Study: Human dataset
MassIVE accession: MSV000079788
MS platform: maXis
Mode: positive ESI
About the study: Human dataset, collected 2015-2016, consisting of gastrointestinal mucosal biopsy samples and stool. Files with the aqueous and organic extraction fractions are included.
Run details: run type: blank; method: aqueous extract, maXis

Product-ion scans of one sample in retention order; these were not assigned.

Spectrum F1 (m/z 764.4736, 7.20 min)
{98.9553, 52}|{117.0826, 61}|{151.0764, 50}|{157.1421, 50}|{168.0957, 53}|{177.0989, 122}|{178.1031, 66}|{199.1969, 54}|{200.0412, 48}|{205.1322, 49}|{221.1258, 85}|{238.1199, 63}|{267.8217, 52}|{277.1661, 45}|{286.1831, 50}|{337.2219, 47}|{355.1088, 45}|{357.2133, 44}|{375.1653, 63}|{380.3925, 47}|{429.8719, 44}|{433.2124, 53}|{467.8917, 50}|{471.2212, 46}|{597.2768, 48}|{621.3345, 72}|{656.3573, 47}|{662.7988, 44}|{679.4110, 46}|{693.4344, 49}|{697.4596, 47}|{757.0728, 49}|{761.5238, 151}|{761.7908, 55}|{762.5207, 135}|{764.4733, 999}

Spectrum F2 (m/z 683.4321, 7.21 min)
{102.0580, 101}|{103.0691, 90}|{117.0842, 84}|{141.1519, 122}|{155.0412, 61}|{160.0508, 67}|{175.1181, 73}|{176.0532, 71}|{177.1022, 80}|{186.1122, 57}|{191.1169, 61}|{205.1287, 60}|{215.1867, 78}|{243.2089, 72}|{256.1882, 57}|{286.6911, 58}|{309.0912, 74}|{338.2155, 76}|{343.1842, 68}|{353.9934, 68}|{387.2098, 87}|{389.2242, 68}|{454.9462, 62}|{466.9034, 55}|{526.9329, 57}|{541.4038, 55}|{593.3533, 77}|{616.4022, 64}|{621.3647, 57}|{670.0493, 63}|{680.5080, 58}|{681.4474, 63}|{683.4318, 999}

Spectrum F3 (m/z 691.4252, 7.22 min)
{102.0612, 39}|{133.0733, 59}|{139.0197, 70}|{141.1522, 49}|{161.0445, 42}|{165.0878, 41}|{171.1605, 50}|{174.0873, 45}|{190.0690, 45}|{192.0995, 49}|{216.2273, 39}|{232.7868, 39}|{235.0150, 45}|{264.0434, 72}|{285.1597, 45}|{294.1887, 46}|{317.0602, 41}|{406.2262, 43}|{421.7149, 43}|{465.2950, 42}|{476.7612, 51}|{506.2985, 44}|{634.7110, 42}|{653.3131, 47}|{688.0656, 46}|{688.4131, 78}|{688.7424, 100}|{689.0724, 68}|{691.4252, 999}

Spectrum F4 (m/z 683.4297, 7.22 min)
{102.0833, 96}|{120.0853, 72}|{124.0716, 77}|{131.0639, 69}|{133.0737, 111}|{141.1511, 101}|{166.0777, 141}|{185.0277, 77}|{199.0750, 96}|{199.1103, 67}|{199.1868, 125}|{207.0025, 79}|{227.0752, 70}|{233.1599, 67}|{243.2103, 81}|{255.0930, 71}|{292.3642, 72}|{302.0754, 66}|{333.1162, 75}|{345.1609, 94}|{378.8600, 72}|{381.7672, 72}|{396.2921, 75}|{428.9914, 71}|{447.2527, 98}|{459.2946, 75}|{581.3397, 81}|{622.5867, 71}|{634.0662, 67}|{658.7175, 77}|{669.3602, 71}|{678.3796, 77}|{683.4256, 999}

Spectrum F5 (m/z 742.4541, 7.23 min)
{101.0596, 82}|{117.0847, 110}|{141.1526, 106}|{144.0668, 134}|{158.9512, 116}|{177.0999, 94}|{197.7663, 89}|{199.0766, 106}|{235.1563, 121}|{240.8897, 82}|{243.2258, 79}|{257.2238, 75}|{262.8143, 84}|{263.1689, 84}|{269.8925, 74}|{287.1696, 84}|{301.1930, 86}|{323.2051, 82}|{343.7664, 79}|{373.2324, 74}|{387.2003, 96}|{417.2219, 77}|{442.1330, 74}|{489.2760, 80}|{490.3458, 80}|{504.7640, 78}|{505.7738, 78}|{528.3582, 74}|{644.3734, 80}|{673.7902, 75}|{715.9064, 75}|{717.4337, 102}|{740.4831, 82}|{740.7798, 104}|{740.9389, 100}|{742.4561, 999}

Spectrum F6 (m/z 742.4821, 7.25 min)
{103.0733, 110}|{129.0825, 76}|{133.0777, 215}|{144.0683, 76}|{146.0949, 76}|{155.0578, 77}|{157.1190, 91}|{160.0728, 80}|{161.0425, 83}|{191.1183, 77}|{199.1946, 169}|{211.2134, 107}|{215.1926, 111}|{228.1587, 186}|{243.2205, 113}|{247.0525, 119}|{263.1759, 80}|{318.1870, 76}|{329.2014, 77}|{331.2025, 110}|{339.2234, 88}|{354.1265, 81}|{383.7949, 80}|{432.2318, 97}|{454.6788, 85}|{519.3140, 88}|{605.3453, 75}|{681.8919, 87}|{693.4250, 76}|{710.3946, 79}|{722.0873, 92}|{735.4918, 101}|{735.9393, 81}|{740.5436, 104}|{740.7913, 146}|{742.4802, 999}

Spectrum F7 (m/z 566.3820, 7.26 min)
{103.0713, 202}|{117.0872, 206}|{124.0792, 261}|{133.0824, 653}|{162.0328, 258}|{166.0885, 255}|{168.9029, 281}|{196.7792, 219}|{213.1011, 222}|{228.1537, 232}|{239.7363, 290}|{247.1360, 248}|{255.2193, 206}|{256.0870, 242}|{257.2299, 202}|{284.2304, 215}|{287.1871, 245}|{321.7996, 206}|{327.8792, 206}|{375.2064, 287}|{389.3092, 209}|{390.7892, 209}|{391.1154, 242}|{399.2910, 225}|{411.7676, 206}|{429.2878, 248}|{430.1598, 209}|{505.1298, 209}|{564.3700, 242}|{566.3788, 999}

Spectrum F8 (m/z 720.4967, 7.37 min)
{115.0762, 171}|{117.0913, 247}|{129.1058, 168}|{141.1694, 183}|{144.0802, 180}|{146.0934, 329}|{147.0368, 171}|{147.0984, 270}|{161.0564, 176}|{177.1083, 183}|{181.1962, 262}|{199.0969, 158}|{199.2071, 171}|{201.1807, 247}|{221.1405, 171}|{235.1147, 166}|{242.2023, 195}|{246.0656, 171}|{249.1654, 178}|{264.0613, 262}|{265.1817, 190}|{286.2223, 166}|{344.1973, 185}|{360.2716, 185}|{422.0114, 168}|{464.3179, 176}|{473.7759, 163}|{527.6964, 166}|{558.3787, 163}|{581.0519, 180}|{587.3458, 208}|{599.5046, 183}|{675.4818, 171}|{677.4412, 257}|{716.8088, 190}|{720.4973, 999}

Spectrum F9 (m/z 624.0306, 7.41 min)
{393.9713, 29}|{413.9758, 28}|{415.9726, 22}|{455.9849, 27}|{475.9937, 33}|{477.9870, 52}|{540.0043, 129}|{558.0139, 48}|{622.0289, 999}|{624.0325, 22}

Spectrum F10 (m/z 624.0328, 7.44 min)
{393.9700, 33}|{415.9721, 25}|{455.9846, 26}|{475.9922, 32}|{477.9876, 42}|{540.0048, 124}|{558.0159, 37}|{622.0283, 999}|{624.0302, 26}

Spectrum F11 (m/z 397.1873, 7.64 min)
{50.0669, 143}|{97.9680, 152}|{98.9619, 148}|{113.9661, 251}|{115.9605, 999}|{127.9981, 145}|{129.9971, 145}|{133.9694, 194}|{134.0050, 150}|{134.0856, 157}|{141.9333, 171}|{142.0079, 185}|{142.9891, 161}|{156.9732, 148}|{174.9888, 157}|{176.8755, 152}|{179.8861, 145}|{181.9609, 178}|{190.8731, 145}|{201.9822, 157}|{214.9940, 143}|{220.8579, 219}|{221.8651, 155}|{229.9256, 180}|{247.9325, 215}|{271.1385, 215}|{272.1017, 148}|{274.9663, 171}|{283.1468, 187}|{295.9803, 305}|{311.9473, 226}|{330.9459, 155}|{333.9633, 152}|{373.9574, 367}|{375.9593, 173}|{393.9737, 251}

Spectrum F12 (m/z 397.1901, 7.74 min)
{113.9760, 370}|{115.9595, 999}|{126.9680, 111}|{133.9687, 264}|{144.0464, 116}|{155.9935, 109}|{161.1598, 111}|{162.9646, 115}|{177.1956, 124}|{187.9459, 111}|{193.0129, 120}|{206.9648, 178}|{212.9847, 126}|{220.8618, 215}|{221.9097, 113}|{224.0349, 184}|{227.8025, 131}|{229.9206, 113}|{231.0360, 135}|{243.9382, 142}|{246.9113, 122}|{247.9293, 151}|{248.9814, 184}|{254.1317, 135}|{264.0015, 118}|{270.3404, 115}|{271.9313, 158}|{274.9716, 124}|{288.9189, 169}|{289.9415, 149}|{299.7976, 115}|{311.9441, 113}|{316.9865, 209}|{337.9857, 120}|{375.9645, 118}|{395.3427, 116}

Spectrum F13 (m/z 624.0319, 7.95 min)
{393.9693, 29}|{455.9868, 24}|{475.9922, 23}|{477.9876, 46}|{540.0049, 120}|{558.0135, 42}|{622.0287, 999}|{624.0332, 23}

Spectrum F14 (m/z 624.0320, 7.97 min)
{393.9692, 31}|{475.9911, 29}|{477.9874, 45}|{540.0045, 126}|{558.0146, 39}|{622.0286, 999}|{624.0315, 21}

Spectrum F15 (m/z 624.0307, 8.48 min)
{393.9689, 28}|{475.9918, 23}|{477.9873, 46}|{540.0046, 113}|{558.0143, 34}|{622.0287, 999}|{624.0305, 23}

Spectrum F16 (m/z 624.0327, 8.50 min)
{393.9692, 26}|{455.9865, 23}|{475.9919, 28}|{477.9874, 47}|{540.0042, 117}|{558.0145, 38}|{622.0287, 999}|{624.0307, 22}

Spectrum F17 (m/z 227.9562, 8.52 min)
{96.9583, 127}|{97.9700, 201}|{98.9755, 132}|{100.9314, 219}|{100.9520, 187}|{101.9421, 116}|{104.9116, 132}|{105.9337, 130}|{107.9507, 118}|{111.8663, 125}|{113.9616, 163}|{115.9564, 114}|{116.9305, 121}|{117.9336, 160}|{118.9433, 335}|{119.9545, 111}|{127.9021, 114}|{128.9357, 129}|{128.9511, 265}|{132.9437, 107}|{136.9500, 292}|{141.9601, 375}|{144.9182, 359}|{145.9297, 999}|{146.9369, 140}|{162.0034, 111}|{163.8124, 114}|{163.9385, 335}|{165.9129, 127}|{170.9562, 127}|{181.9512, 203}|{188.9633, 116}|{193.9304, 125}|{195.9731, 112}|{208.8820, 111}|{219.1110, 109}

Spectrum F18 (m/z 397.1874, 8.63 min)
{72.0988, 134}|{97.9682, 221}|{113.9633, 568}|{115.9582, 999}|{141.9620, 165}|{142.9745, 131}|{221.8974, 134}|{229.9261, 166}|{238.8739, 187}|{247.9365, 212}|{248.9155, 189}|{254.9367, 129}|{268.9268, 142}|{274.9269, 191}|{277.9920, 144}|{287.9730, 136}|{289.8583, 142}|{289.9422, 201}|{295.9704, 220}|{309.9511, 204}|{316.9377, 142}|{317.0439, 134}|{326.9847, 250}|{333.9471, 252}|{335.8405, 138}|{336.9917, 142}|{358.2137, 221}|{373.9625, 180}|{375.9612, 129}|{388.8844, 131}|{393.9718, 191}

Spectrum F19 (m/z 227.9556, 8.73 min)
{89.9445, 109}|{96.9570, 113}|{97.9687, 406}|{100.9326, 460}|{107.0584, 121}|{107.9496, 153}|{113.9638, 266}|{115.9572, 115}|{117.9357, 188}|{118.9421, 111}|{119.9481, 113}|{124.9719, 113}|{128.9386, 236}|{129.8994, 127}|{130.9664, 129}|{135.0839, 117}|{135.9453, 137}|{136.9552, 109}|{141.9604, 188}|{144.9153, 204}|{145.9269, 999}|{148.0874, 135}|{149.9019, 127}|{149.9311, 127}|{159.9715, 115}|{162.8776, 133}|{163.9378, 301}|{167.9152, 169}|{168.0965, 123}|{181.9492, 182}|{185.9248, 117}|{186.0131, 200}|{186.9767, 115}|{198.8948, 153}|{198.9452, 115}|{226.1222, 123}

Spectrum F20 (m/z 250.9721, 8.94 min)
{97.9716, 116}|{110.9788, 97}|{114.9463, 76}|{115.0422, 100}|{115.9585, 999}|{115.9823, 103}|{116.9593, 176}|{117.9601, 153}|{122.9492, 92}|{133.9684, 326}|{134.9661, 70}|{139.9579, 67}|{142.9557, 95}|{143.8565, 92}|{144.8753, 70}|{167.9175, 124}|{168.9739, 83}|{172.8720, 79}|{177.9131, 76}|{180.9208, 87}|{184.8654, 65}|{185.9285, 87}|{186.9578, 89}|{189.0016, 102}|{192.8635, 83}|{200.9606, 76}|{203.0371, 62}|{205.9393, 76}|{208.9482, 96}|{216.9055, 77}|{216.9379, 64}|{217.0066, 64}|{223.0332, 67}|{227.9565, 87}|{236.9345, 84}|{237.8747, 71}

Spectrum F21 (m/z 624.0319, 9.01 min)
{393.9685, 28}|{455.9863, 23}|{475.9917, 28}|{477.9884, 44}|{540.0043, 118}|{558.0142, 32}|{622.0286, 999}|{624.0321, 25}

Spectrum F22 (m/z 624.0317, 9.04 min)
{393.9685, 32}|{413.9760, 22}|{455.9854, 28}|{475.9916, 32}|{477.9871, 55}|{540.0042, 129}|{558.0153, 35}|{622.0291, 999}|{624.0322, 21}

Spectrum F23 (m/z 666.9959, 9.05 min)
{174.9902, 28}|{212.9158, 28}|{288.8679, 37}|{289.9412, 24}|{383.4357, 25}|{388.2268, 24}|{400.8489, 25}|{413.9813, 43}|{425.3291, 23}|{438.7359, 23}|{441.1416, 32}|{443.1939, 22}|{455.8115, 23}|{455.9911, 35}|{457.9699, 23}|{459.7029, 30}|{465.1143, 25}|{477.9942, 31}|{479.9826, 24}|{496.7006, 25}|{502.7706, 28}|{513.2047, 24}|{519.9937, 22}|{537.7359, 25}|{540.0018, 119}|{541.0151, 23}|{542.0173, 31}|{548.7764, 22}|{558.0139, 54}|{602.0236, 54}|{622.0258, 999}|{623.0314, 219}|{623.1110, 31}|{624.0408, 58}|{638.9681, 29}|{646.9911, 24}

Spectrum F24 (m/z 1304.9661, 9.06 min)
{123.0792, 54}|{202.9748, 52}|{233.9390, 49}|{369.6582, 69}|{433.7004, 53}|{499.0869, 49}|{553.6252, 76}|{570.6240, 51}|{602.0081, 57}|{605.9260, 52}|{622.0208, 100}|{650.3781, 57}|{681.7153, 56}|{683.9480, 186}|{684.0438, 68}|{685.9574, 102}|{701.7275, 86}|{701.9609, 999}|{702.9638, 266}|{703.9558, 406}|{704.9622, 71}|{705.9494, 73}|{711.9478, 102}|{712.0106, 59}|{713.9460, 68}|{714.9534, 70}|{724.9860, 64}|{737.7101, 55}|{814.7383, 94}|{901.1973, 54}|{902.1822, 53}|{902.8868, 86}|{1013.6885, 61}|{1067.0864, 90}|{1067.5735, 63}|{1135.6659, 65}

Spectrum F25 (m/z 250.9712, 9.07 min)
{52.9223, 97}|{113.9647, 169}|{115.9584, 999}|{116.9639, 159}|{118.9249, 101}|{126.9620, 84}|{128.9677, 87}|{132.9736, 117}|{133.9710, 406}|{134.9707, 117}|{136.0582, 82}|{141.9568, 131}|{149.9067, 99}|{150.9453, 114}|{154.0529, 87}|{158.9265, 104}|{159.9808, 90}|{163.9193, 106}|{166.9207, 109}|{169.9364, 87}|{177.9054, 101}|{184.8789, 94}|{184.9627, 87}|{185.9248, 104}|{192.9049, 112}|{194.9533, 90}|{198.9284, 87}|{200.8986, 97}|{203.9756, 97}|{205.9364, 87}|{206.9188, 89}|{209.9378, 85}|{226.9449, 102}|{227.9612, 89}|{228.9466, 82}|{231.8280, 106}

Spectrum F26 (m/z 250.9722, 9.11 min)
{91.0582, 95}|{99.9887, 81}|{105.9363, 91}|{113.9645, 128}|{114.8461, 114}|{114.9590, 128}|{115.9593, 999}|{116.9590, 165}|{117.9585, 154}|{120.9013, 82}|{133.9690, 314}|{143.9627, 82}|{151.9787, 100}|{156.9829, 116}|{159.0769, 100}|{162.0364, 82}|{167.9163, 81}|{168.9247, 86}|{170.9546, 93}|{177.9078, 102}|{178.9779, 98}|{179.9312, 95}|{184.9383, 88}|{185.8965, 91}|{185.9223, 110}|{188.8951, 98}|{189.9843, 98}|{190.9378, 95}|{191.9371, 82}|{194.9366, 93}|{199.9221, 100}|{202.9747, 98}|{204.0835, 84}|{204.9022, 131}|{206.8845, 124}|{231.9037, 133}

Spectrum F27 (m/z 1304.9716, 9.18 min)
{230.8938, 63}|{273.0038, 100}|{319.2354, 79}|{434.2509, 64}|{484.1376, 66}|{509.1107, 67}|{543.5828, 78}|{582.0244, 90}|{609.8469, 103}|{623.0225, 100}|{651.1034, 73}|{657.1991, 100}|{681.9609, 109}|{683.9549, 199}|{685.9304, 166}|{700.1752, 75}|{701.5435, 66}|{701.9595, 999}|{702.0602, 123}|{702.9599, 247}|{703.9594, 574}|{704.9451, 78}|{705.9591, 94}|{711.9526, 256}|{712.7761, 64}|{714.0504, 87}|{809.7361, 72}|{820.9290, 85}|{880.4034, 67}|{881.8550, 76}|{882.7229, 64}|{950.2974, 75}|{977.8547, 72}|{1135.8203, 67}|{1191.9467, 72}|{1304.9672, 111}

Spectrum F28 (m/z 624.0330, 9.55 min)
{393.9686, 33}|{455.9848, 24}|{475.9917, 34}|{477.9872, 55}|{540.0046, 130}|{558.0149, 45}|{622.0287, 999}|{624.0311, 25}

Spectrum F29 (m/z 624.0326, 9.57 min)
{393.9696, 35}|{413.9752, 24}|{415.9718, 23}|{455.9864, 24}|{475.9927, 27}|{477.9870, 47}|{540.0040, 126}|{558.0145, 36}|{622.0287, 999}|{624.0328, 26}

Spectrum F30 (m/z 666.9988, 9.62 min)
{185.1629, 33}|{211.9502, 37}|{212.0515, 37}|{245.9314, 41}|{261.9544, 34}|{285.9531, 32}|{291.9336, 41}|{337.9965, 35}|{367.8415, 38}|{374.9359, 39}|{410.9086, 53}|{413.9726, 40}|{425.2022, 39}|{433.3774, 32}|{440.2739, 42}|{457.9914, 37}|{471.8392, 40}|{477.9904, 41}|{482.7697, 37}|{490.0999, 34}|{502.2361, 46}|{515.1793, 36}|{515.8156, 41}|{520.0001, 41}|{540.0007, 119}|{542.0084, 36}|{552.7185, 38}|{553.6863, 36}|{561.0117, 37}|{582.0101, 34}|{583.7234, 39}|{585.9972, 36}|{602.0255, 52}|{622.0280, 999}|{623.0302, 133}|{638.4799, 50}
